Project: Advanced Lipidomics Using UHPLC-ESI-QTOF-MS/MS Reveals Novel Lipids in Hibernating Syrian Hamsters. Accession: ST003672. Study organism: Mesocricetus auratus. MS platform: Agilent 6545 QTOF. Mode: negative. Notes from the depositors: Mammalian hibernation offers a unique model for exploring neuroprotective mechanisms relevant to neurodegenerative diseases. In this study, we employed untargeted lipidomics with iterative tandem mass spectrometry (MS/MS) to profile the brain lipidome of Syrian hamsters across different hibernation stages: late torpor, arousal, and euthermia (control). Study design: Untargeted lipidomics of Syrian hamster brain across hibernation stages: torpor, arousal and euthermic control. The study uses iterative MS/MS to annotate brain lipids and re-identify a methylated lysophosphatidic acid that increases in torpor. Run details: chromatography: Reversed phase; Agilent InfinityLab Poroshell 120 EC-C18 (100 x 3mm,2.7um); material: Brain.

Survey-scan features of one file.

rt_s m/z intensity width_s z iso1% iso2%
286 719.486 3.4e3 11 1 59 32
286 414.359 1.8e3 3 1 29 -
286 743.519 8.3e2 8 1 39 -
286 102.965 5.6e2 38 - - -
286 800.509 5.5e2 11 - - -
286 833.572 5.1e2 7 - - -
287 901.543 8.2e2 4 - - -
287 102.931 5.1e2 31 - - -
287 512.353 6.5e2 65 - - -
287 1251.577 5.4e2 4 - - -
288 765.513 7.3e2 27 1 56 -
288 942.004 4.9e2 27 - - -
289 440.375 1.7e3 5 - - -
289 768.489 1.2e3 20 - - -
289 791.510 1.0e3 17 1 43 -
289 242.175 4.9e2 32 - - -
290 750.480 9.5e2 7 1 46 -
290 734.505 7.5e2 15 - - -
291 745.500 1.9e3 13 1 42 32
291 936.607 1.3e3 9 1 54 -
291 1219.565 7.1e2 3 - - -
291 1230.080 6.5e2 4 - - -
291 132.922 4.9e2 29 - - -
292 729.506 2.6e3 7 1 49 20
292 427.342 1.1e3 4 - - -
292 1208.572 6.4e2 4 2 143 -
292 757.619 6.0e2 3 - - -
292 745.600 5.5e2 4 - - -
292 757.466 5.4e2 5 - - -
293 701.475 2.2e3 8 1 46 -
293 733.502 1.9e3 7 - - -
293 726.477 5.7e2 9 - - -
293 717.506 2.3e3 6 1 41 -
293 411.347 1.6e3 48 - - -
293 743.604 6.7e2 3 - - -
293 549.379 6.3e2 11 - - -
294 96.960 5.4e2 30 - - -
294 311.223 5.1e2 11 - - -
294 483.347 7.8e2 4 - - -
294 917.540 4.9e2 5 - - -
295 423.304 5.5e2 4 - - -
296 383.352 2.7e3 9 1 26 -
296 916.589 2.0e3 5 1 59 26
296 479.373 1.7e3 4 1 41 -
296 421.306 1.4e3 4 - - -
296 998.591 8.6e2 7 1 68 -
296 957.467 7.4e2 4 - - -
296 916.473 6.9e2 6 2 92 -
296 253.216 5.9e2 64 - - -
296 759.517 5.7e2 18 - - -
296 875.463 5.4e2 6 1 56 -
297 727.490 1.2e3 10 1 44 -
297 743.522 1.0e3 8 - - -
298 784.547 7.8e2 5 1 51 -
298 771.485 5.5e2 4 - - -
298 794.499 5.8e2 24 1 65 -
298 336.326 5.4e2 4 - - -
298 1084.031 2.6e3 5 2 119 -
298 1095.023 1.9e3 5 2 108 -
298 1136.024 9.2e2 4 2 121 -
299 715.492 9.6e2 9 1 59 -
299 461.362 8.4e2 3 - - -
299 830.551 7.5e2 23 1 59 -
300 471.368 2.2e3 5 - - -
300 860.598 9.9e2 9 1 81 -
300 185.081 7.0e2 26 - - -
301 630.486 1.8e3 7 1 51 54
301 755.501 5.1e2 10 - - -
301 411.281 5.0e2 5 - - -
302 641.510 3.2e3 7 1 44 11
302 594.510 3.1e3 7 1 42 -
302 680.525 2.9e3 7 1 38 -
302 1115.019 2.3e3 6 2 129 -
302 904.617 1.9e3 5 1 46 -
302 708.503 1.4e3 7 1 37 -
302 1156.019 1.2e3 4 2 109 -
302 701.475 1.0e3 5 - - -
302 766.473 9.7e2 7 1 47 -
302 1126.511 8.4e2 6 - - -
302 692.508 7.2e2 9 1 58 -
302 789.494 7.1e2 10 - - -
302 578.514 6.7e2 9 - - -
302 102.932 5.9e2 13 - - -
302 763.500 5.9e2 14 1 58 -
302 663.528 5.8e2 7 - - -
302 1127.011 5.6e2 5 1 97 -
302 725.474 5.5e2 16 - - -
302 278.187 5.2e2 23 - - -
303 664.530 1.8e3 9 1 55 -
303 614.491 1.2e3 8 1 37 43
303 619.469 1.1e3 8 1 54 -
303 127.076 7.3e2 10 - - -
303 1167.011 5.6e2 6 2 161 -
305 669.604 1.5e3 4 1 44 -
305 933.587 1.4e3 14 - - -
305 607.421 1.0e3 5 - - -
305 431.335 1.0e3 5 - - -
305 641.572 9.9e2 5 - - -
305 769.500 8.0e2 6 - - -
305 411.277 6.1e2 31 - - -
